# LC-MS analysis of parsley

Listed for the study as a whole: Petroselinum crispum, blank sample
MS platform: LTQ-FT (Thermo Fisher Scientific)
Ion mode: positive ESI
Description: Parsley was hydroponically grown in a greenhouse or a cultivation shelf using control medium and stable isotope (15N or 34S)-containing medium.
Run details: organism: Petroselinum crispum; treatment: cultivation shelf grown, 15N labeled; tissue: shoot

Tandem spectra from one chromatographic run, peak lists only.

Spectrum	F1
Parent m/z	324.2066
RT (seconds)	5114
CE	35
212.027	25
268.170	999
$$$$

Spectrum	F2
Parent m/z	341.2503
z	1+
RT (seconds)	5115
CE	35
108.989	29
121.075	45
135.076	58
149.147	30
172.987	20
231.083	55
245.235	25
247.228	83
299.238	32
305.293	31
323.248	999
$$$$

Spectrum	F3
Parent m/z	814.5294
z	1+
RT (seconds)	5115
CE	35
297.185	260
373.258	288
484.021	248
491.304	340
521.316	251
522.436	236
523.375	267
551.421	333
567.894	289
590.783	321
662.427	271
716.618	272
724.427	273
725.870	331
747.931	260
751.614	300
752.491	287
776.114	227
780.804	327
795.770	374
796.578	999
800.510	217
$$$$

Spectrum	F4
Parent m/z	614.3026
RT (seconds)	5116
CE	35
297.365	150
339.288	113
369.209	274
377.386	114
383.377	165
418.409	454
435.459	219
437.170	186
463.325	139
485.706	120
510.275	155
521.772	114
547.302	147
555.490	187
556.295	251
568.401	223
578.303	180
582.989	133
585.250	125
595.420	977
596.513	999
597.497	114
$$$$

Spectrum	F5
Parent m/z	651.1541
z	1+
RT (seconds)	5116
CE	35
271.103	999
403.219	28
433.251	44
475.075	39
519.181	569
565.045	39
632.190	25
633.133	76
$$$$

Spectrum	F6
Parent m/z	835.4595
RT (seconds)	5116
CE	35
251.245	280
349.396	320
443.816	231
491.574	559
497.573	753
498.409	680
519.094	360
556.370	364
585.291	650
608.915	474
636.370	273
647.775	530
659.700	245
662.477	323
663.759	281
684.300	274
695.295	336
720.457	302
789.258	654
799.631	634
817.038	999
817.685	444
$$$$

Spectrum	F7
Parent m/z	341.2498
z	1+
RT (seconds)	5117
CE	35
107.010	23
121.138	57
135.148	71
149.083	34
169.081	24
231.171	55
245.200	34
299.243	25
305.266	30
323.311	999
$$$$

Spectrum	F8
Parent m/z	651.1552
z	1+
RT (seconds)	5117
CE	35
271.142	999
403.243	21
433.037	42
475.214	24
519.224	581
565.175	46
632.687	51
633.569	47
$$$$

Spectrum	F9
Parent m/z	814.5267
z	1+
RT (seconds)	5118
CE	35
289.958	165
331.674	251
335.161	157
422.441	151
433.465	152
491.520	181
505.364	424
533.421	167
545.646	220
565.427	277
585.830	189
600.191	172
652.744	385
680.335	738
720.114	261
722.172	166
734.450	147
774.415	414
778.250	171
782.511	169
787.918	195
796.586	999
$$$$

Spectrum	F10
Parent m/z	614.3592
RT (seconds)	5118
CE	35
261.316	117
293.346	173
321.258	120
349.109	180
382.824	218
397.206	185
443.049	172
486.131	131
523.314	124
535.094	142
539.687	166
542.660	206
547.138	121
555.626	262
568.307	183
569.693	143
578.255	146
581.534	269
587.700	123
595.479	999
596.347	739
597.404	314
$$$$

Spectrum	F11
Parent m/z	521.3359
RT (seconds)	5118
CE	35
185.047	304
433.143	33
463.462	26
503.428	999
504.658	25
$$$$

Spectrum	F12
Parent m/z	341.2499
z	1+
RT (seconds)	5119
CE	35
106.965	24
120.961	49
135.093	95
149.093	28
173.143	23
187.082	24
231.228	59
245.279	35
247.268	91
299.230	33
305.213	40
323.266	999
$$$$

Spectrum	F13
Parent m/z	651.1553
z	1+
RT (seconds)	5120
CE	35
271.072	999
433.089	54
475.270	46
501.222	44
519.219	643
565.101	60
632.675	41
633.428	37
$$$$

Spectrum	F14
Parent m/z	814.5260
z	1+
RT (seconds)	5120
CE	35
399.406	352
411.677	412
433.474	629
497.174	403
503.449	489
505.708	529
523.456	267
549.630	284
618.003	343
621.121	423
642.819	298
650.483	264
652.711	321
684.383	296
759.896	497
768.368	278
769.148	390
778.374	658
780.738	575
786.440	261
795.672	682
796.581	999
$$$$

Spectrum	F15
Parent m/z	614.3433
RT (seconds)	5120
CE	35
237.157	189
251.235	113
364.286	102
369.391	119
435.341	122
439.375	114
497.169	143
521.400	130
525.232	156
526.756	124
529.758	107
543.397	199
547.354	133
553.206	111
555.567	151
569.599	143
577.447	208
578.284	246
585.878	107
595.339	999
596.539	960
604.770	215
$$$$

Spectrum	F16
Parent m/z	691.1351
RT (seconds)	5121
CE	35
385.316	157
407.135	135
503.552	136
510.239	210
528.730	184
549.394	150
556.081	213
601.666	159
604.124	159
606.438	161
631.400	164
632.480	217
633.448	214
636.747	141
640.704	181
645.297	179
647.357	160
654.580	185
657.650	155
659.122	140
672.465	999
673.332	655
$$$$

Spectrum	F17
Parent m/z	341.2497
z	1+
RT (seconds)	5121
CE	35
107.066	20
109.059	24
121.070	56
135.089	63
149.120	29
172.927	23
187.098	24
231.210	62
245.134	33
247.250	75
299.218	26
305.219	35
323.299	999
$$$$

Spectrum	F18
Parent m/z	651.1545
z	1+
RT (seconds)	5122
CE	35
271.100	999
433.153	53
475.231	34
519.159	576
565.329	27
632.489	37
633.533	58
$$$$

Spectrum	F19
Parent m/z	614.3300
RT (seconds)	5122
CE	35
349.360	153
367.277	112
389.307	78
414.763	156
418.912	117
421.225	89
424.946	229
461.402	100
465.333	102
537.682	84
553.499	106
554.490	218
556.332	77
567.724	117
568.447	154
569.568	82
572.151	85
577.904	201
583.136	112
595.448	999
596.492	599
597.487	226
$$$$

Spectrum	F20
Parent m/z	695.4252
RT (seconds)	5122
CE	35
201.251	50
237.075	74
239.186	56
255.059	63
261.306	52
273.106	84
337.317	523
425.247	68
433.061	44
447.526	49
458.245	45
465.479	93
477.395	175
517.486	205
519.377	80
525.763	44
535.505	397
552.815	148
553.589	999
659.536	100
676.587	96
677.401	74
$$$$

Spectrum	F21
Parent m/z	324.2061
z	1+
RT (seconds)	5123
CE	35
212.117	32
268.180	999
$$$$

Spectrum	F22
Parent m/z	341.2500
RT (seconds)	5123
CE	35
107.037	28
109.081	21
120.997	56
134.976	60
149.111	24
231.103	54
245.104	25
259.132	26
299.214	33
305.377	31
323.238	999
$$$$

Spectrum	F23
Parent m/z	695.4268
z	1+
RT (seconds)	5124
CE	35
199.114	49
239.257	50
255.080	160
257.266	80
263.295	70
273.274	100
337.318	548
353.317	51
421.457	69
465.430	122
477.518	320
499.610	49
517.072	94
517.698	128
535.398	304
553.449	999
601.414	63
641.658	70
659.327	61
663.385	53
676.352	67
677.316	271
$$$$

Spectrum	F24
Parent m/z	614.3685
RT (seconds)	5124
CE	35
415.333	113
418.382	131
443.215	100
452.980	104
473.237	121
485.282	128
501.606	113
521.400	215
532.460	115
533.523	147
539.332	138
550.203	183
551.485	112
555.107	247
563.971	121
567.910	153
568.750	164
569.918	114
577.659	117
578.847	175
595.411	511
596.525	999
$$$$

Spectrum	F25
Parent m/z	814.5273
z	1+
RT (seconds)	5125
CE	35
371.367	268
497.337	255
505.378	670
533.657	339
577.673	241
590.998	236
616.311	845
625.464	210
652.430	220
655.631	268
679.916	228
684.808	308
689.841	222
707.659	344
711.814	672
742.789	259
745.596	522
753.927	228
760.038	608
778.458	409
783.331	295
796.049	999
$$$$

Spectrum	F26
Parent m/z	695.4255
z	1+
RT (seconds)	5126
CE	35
203.220	37
239.275	52
245.108	40
255.099	59
263.282	35
273.176	46
321.323	36
337.304	398
443.219	31
447.280	46
465.504	131
477.410	207
479.195	33
517.371	115
533.354	41
535.525	283
553.508	999
581.255	41
641.800	32
667.382	41
676.444	59
677.528	145
$$$$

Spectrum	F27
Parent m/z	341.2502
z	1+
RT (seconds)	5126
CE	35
107.077	22
109.096	21
121.066	47
135.052	73
173.147	20
187.142	25
231.108	57
245.261	43
247.279	85
299.283	32
305.344	41
323.333	999
$$$$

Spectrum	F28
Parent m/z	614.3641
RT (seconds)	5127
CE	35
207.093	77
244.181	80
297.065	88
337.315	160
367.422	122
375.274	124
395.261	87
411.952	130
469.241	104
495.720	140
533.168	91
541.470	86
542.362	87
543.626	105
547.372	89
565.328	78
567.959	100
575.468	80
577.881	223
595.545	815
596.536	999
597.308	340
$$$$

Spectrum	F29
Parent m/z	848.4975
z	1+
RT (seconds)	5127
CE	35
358.354	303
488.776	236
489.544	284
523.353	197
582.227	209
597.387	213
633.489	440
659.589	315
692.645	219
752.766	214
774.510	285
789.758	186
791.678	305
794.496	219
802.441	537
803.661	245
812.779	237
816.515	495
819.896	344
829.419	897
830.675	999
831.431	208
$$$$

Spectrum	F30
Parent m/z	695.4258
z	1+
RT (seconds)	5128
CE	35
203.205	67
239.116	98
245.104	48
255.139	149
257.069	44
261.206	37
263.081	41
273.184	101
337.310	537
443.495	43
447.334	56
465.398	78
477.462	123
479.262	58
517.481	175
519.605	48
535.436	332
553.386	999
615.358	35
662.921	66
676.929	121
677.600	154
$$$$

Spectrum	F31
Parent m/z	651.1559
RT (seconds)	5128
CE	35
271.102	999
433.106	48
475.180	53
519.178	612
565.156	52
632.658	71
633.548	46
$$$$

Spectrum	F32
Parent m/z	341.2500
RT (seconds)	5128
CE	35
109.023	26
121.027	59
133.042	20
135.075	79
149.085	30
173.105	30
187.120	25
231.207	61
245.215	44
247.234	75
259.259	29
295.173	22
299.190	31
305.310	31
323.321	999
$$$$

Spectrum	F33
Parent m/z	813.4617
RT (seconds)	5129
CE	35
493.194	351
505.357	545
520.020	277
534.486	234
546.139	301
597.399	330
647.254	363
649.595	583
651.357	363
663.710	327
669.574	348
673.424	293
681.575	287
693.163	303
757.465	210
760.633	232
765.675	415
767.487	275
777.366	329
791.070	380
794.356	283
795.424	999
$$$$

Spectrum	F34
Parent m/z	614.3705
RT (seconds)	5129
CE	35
283.112	110
325.403	109
331.304	79
337.392	83
394.371	100
417.184	80
433.497	124
439.276	100
503.119	105
543.676	153
553.534	94
554.822	170
564.833	162
567.555	140
577.861	313
579.349	183
584.208	84
586.921	93
595.504	999
596.429	325
597.382	365
605.732	176
$$$$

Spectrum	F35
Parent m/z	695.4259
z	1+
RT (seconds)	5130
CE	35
199.247	46
239.137	37
255.242	172
257.312	48
261.215	33
273.161	77
279.296	42
337.339	471
425.357	46
443.332	48
447.456	49
465.467	73
477.461	197
493.467	36
517.513	144
519.417	33
523.419	32
535.497	227
553.432	999
659.390	79
677.181	82
677.796	39
$$$$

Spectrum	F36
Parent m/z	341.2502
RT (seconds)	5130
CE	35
107.087	23
121.056	48
135.090	71
149.097	27
157.104	20
173.058	28
231.114	64
245.140	23
247.289	88
299.235	36
305.270	40
323.236	999
$$$$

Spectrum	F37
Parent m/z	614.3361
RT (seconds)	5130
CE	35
277.258	85
329.105	92
344.062	85
375.399	114
398.228	107
415.071	147
427.794	96
460.777	110
485.386	164
525.619	100
530.907	93
551.395	89
553.603	154
554.314	133
558.909	87
567.433	93
568.156	179
570.634	104
578.361	85
595.425	643
596.354	999
597.323	523
$$$$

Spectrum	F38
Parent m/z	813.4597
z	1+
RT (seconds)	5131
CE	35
293.263	317
371.239	311
432.514	322
482.036	339
483.205	393
502.422	394
505.410	365
513.057	297
535.362	459
564.811	512
620.199	474
621.639	285
669.241	385
681.405	282
684.416	283
685.543	609
722.535	313
728.612	339
753.721	281
778.471	407
795.926	637
796.810	999
$$$$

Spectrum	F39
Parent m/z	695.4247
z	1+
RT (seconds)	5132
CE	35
199.105	59
203.132	38
213.241	35
239.299	71
255.152	87
263.311	91
273.168	113
317.203	32
337.316	411
447.463	63
465.461	102
477.486	256
499.347	44
517.609	147
519.481	39
535.382	320
553.440	999
635.546	43
641.481	35
659.441	36
676.381	59
677.547	71
$$$$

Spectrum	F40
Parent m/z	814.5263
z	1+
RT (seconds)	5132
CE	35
453.666	133
505.424	443
516.335	132
523.672	303
542.646	200
551.370	741
556.542	304
568.520	152
570.413	156
572.907	187
620.233	176
625.677	188
632.626	155
713.543	188
722.166	255
733.364	349
745.663	184
772.911	145
793.165	292
795.782	999
796.672	522
797.509	131
$$$$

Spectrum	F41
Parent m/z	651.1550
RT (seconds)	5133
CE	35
271.092	999
403.171	23
433.185	57
519.245	634
565.135	66
632.561	61
633.608	88
$$$$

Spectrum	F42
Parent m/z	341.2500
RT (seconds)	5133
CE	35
107.089	22
109.063	25
121.083	50
135.119	77
149.131	23
173.112	21
231.081	56
245.160	32
247.200	101
295.302	22
299.286	32
305.139	33
323.257	999
$$$$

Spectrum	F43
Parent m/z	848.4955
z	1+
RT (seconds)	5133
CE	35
489.502	968
502.971	247
536.282	234
547.484	220
578.573	235
580.394	222
633.620	578
635.205	436
636.403	289
685.428	435
733.391	277
762.462	985
767.620	442
773.362	227
776.397	572
789.217	348
796.584	378
801.753	442
820.945	537
829.248	999
830.360	717
831.379	287
$$$$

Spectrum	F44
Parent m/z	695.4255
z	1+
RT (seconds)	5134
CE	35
199.212	39
239.176	67
255.166	130
263.086	58
273.166	112
307.070	33
337.289	541
427.430	40
436.406	34
459.369	34
460.813	34
465.206	78
477.464	177
517.535	202
519.417	39
535.447	190
552.827	80
553.516	999
641.480	43
676.698	44
677.473	118
686.250	36
$$$$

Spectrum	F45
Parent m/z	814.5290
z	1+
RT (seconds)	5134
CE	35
292.303	176
327.243	172
392.381	187
437.331	217
505.352	999
532.797	176
537.860	281
551.493	527
559.039	178
607.334	192
652.681	209
686.931	354
726.648	352
739.872	399
740.532	380
741.660	319
748.605	238
754.598	179
758.932	235
786.921	312
796.284	831
797.559	312
$$$$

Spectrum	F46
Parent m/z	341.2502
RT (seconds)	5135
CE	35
109.112	21
121.069	55
135.023	81
149.145	24
172.952	26
231.168	64
245.196	37
247.292	83
259.218	20
299.307	23
305.341	30
323.248	999
$$$$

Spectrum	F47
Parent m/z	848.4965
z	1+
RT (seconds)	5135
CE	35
328.213	130
367.224	133
489.476	333
491.527	145
521.347	153
523.386	123
537.374	215
594.289	155
633.898	110
655.352	97
659.147	115
684.243	130
727.996	159
746.902	135
762.730	195
790.279	247
795.501	156
801.601	139
815.770	142
829.317	208
830.289	999
831.122	98
$$$$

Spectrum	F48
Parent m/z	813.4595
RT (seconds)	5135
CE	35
323.177	120
385.302	153
437.255	199
454.835	327
507.474	137
513.501	157
519.473	215
520.411	156
594.861	126
651.321	177
657.714	120
663.708	188
667.651	136
713.560	118
737.392	278
743.643	116
753.565	138
766.966	122
777.805	275
785.739	143
795.340	999
796.412	131
$$$$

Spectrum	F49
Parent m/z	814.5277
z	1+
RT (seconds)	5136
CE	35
401.650	166
460.165	179
468.329	186
497.414	209
505.467	896
507.257	207
511.375	176
523.566	173
551.263	255
554.021	206
628.219	176
649.496	166
751.082	189
754.425	185
757.172	585
769.771	228
787.290	440
791.177	214
791.829	271
795.752	707
796.757	999
800.542	169
$$$$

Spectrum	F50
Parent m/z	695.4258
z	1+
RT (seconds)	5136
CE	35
199.059	37
203.100	56
239.209	48
245.229	38
255.203	57
257.084	50
261.264	31
263.211	46
273.202	105
337.368	372
353.389	40
415.333	38
443.468	34
447.518	75
465.475	83
477.477	140
517.405	164
535.509	257
553.511	999
605.204	56
676.077	51
677.310	172
$$$$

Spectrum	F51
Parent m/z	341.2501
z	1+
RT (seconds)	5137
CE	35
121.000	37
135.025	83
149.104	34
157.098	21
187.096	22
231.190	59
245.210	27
247.303	79
299.256	31
305.355	49
313.197	23
323.244	999
$$$$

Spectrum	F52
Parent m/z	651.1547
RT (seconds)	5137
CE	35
271.062	999
403.326	21
433.052	59
519.260	599
565.257	57
632.514	63
633.488	58
$$$$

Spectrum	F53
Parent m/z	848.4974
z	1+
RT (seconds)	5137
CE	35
365.371	392
379.366	473
471.574	257
489.377	447
633.383	639
660.713	317
697.849	469
735.625	321
736.533	268
746.633	323
749.746	655
754.235	281
775.878	391
790.024	605
802.336	368
812.107	481
816.397	602
825.358	289
829.607	957
830.402	999
831.034	765
833.624	262
$$$$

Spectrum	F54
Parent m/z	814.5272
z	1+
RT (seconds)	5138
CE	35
399.276	221
437.490	189
476.875	175
505.233	999
514.014	366
523.552	637
532.950	372
551.263	172
595.054	239
628.473	413
652.397	465
653.807	240
664.412	175
730.040	309
761.414	216
781.683	253
782.558	196
783.171	495
795.913	575
796.696	698
798.145	269
809.104	289
$$$$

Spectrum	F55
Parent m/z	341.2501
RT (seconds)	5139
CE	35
121.013	60
134.996	73
149.148	41
156.999	21
231.239	64
245.176	40
247.249	88
299.300	20
305.295	42
313.363	21
323.231	999
$$$$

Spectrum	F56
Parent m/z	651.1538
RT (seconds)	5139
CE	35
271.086	999
403.231	49
433.227	53
475.321	31
501.232	25
519.179	696
565.370	50
632.568	55
633.523	44
$$$$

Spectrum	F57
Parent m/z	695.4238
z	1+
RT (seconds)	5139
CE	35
239.160	99
255.266	99
273.245	40
321.112	47
335.398	91
337.394	415
339.182	44
417.398	46
443.430	49
465.296	96
477.514	211
517.461	192
519.497	47
535.410	375
553.471	999
554.491	47
621.834	40
659.332	109
660.786	39
663.927	43
676.820	110
677.539	185
$$$$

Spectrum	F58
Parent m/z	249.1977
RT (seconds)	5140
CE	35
104.995	464
123.006	999
173.020	29
$$$$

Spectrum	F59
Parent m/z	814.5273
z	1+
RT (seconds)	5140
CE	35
334.695	301
455.163	477
474.107	349
505.526	537
507.090	302
521.572	391
532.595	659
533.843	848
551.434	747
586.097	396
594.437	602
626.556	714
721.255	325
723.554	533
732.397	428
752.080	449
764.035	706
784.179	306
786.929	324
795.569	812
796.256	999
796.896	356
$$$$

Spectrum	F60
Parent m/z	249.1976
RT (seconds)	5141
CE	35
104.976	446
122.977	999
172.962	21
$$$$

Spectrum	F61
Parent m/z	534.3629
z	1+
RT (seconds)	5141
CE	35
263.204	129
265.327	83
282.172	92
293.193	93
317.139	156
322.189	94
335.267	110
337.196	228
350.186	85
355.225	458
374.162	86
389.304	94
409.049	80
418.070	109
441.362	87
452.189	127
488.369	82
498.463	241
499.300	835
503.430	105
515.489	510
516.444	999
$$$$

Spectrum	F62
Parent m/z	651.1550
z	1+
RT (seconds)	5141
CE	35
271.080	999
433.180	60
475.219	27
519.131	560
565.223	57
632.544	35
633.605	57
$$$$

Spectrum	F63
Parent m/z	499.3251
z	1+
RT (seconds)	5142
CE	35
183.122	43
201.098	39
245.283	88
255.237	41
263.290	117
305.326	40
315.194	45
317.205	64
327.074	39
335.402	62
337.288	999
343.409	50
347.396	42
353.401	157
371.426	172
379.323	45
389.311	100
407.441	86
427.311	67
445.369	355
463.479	304
481.209	500
$$$$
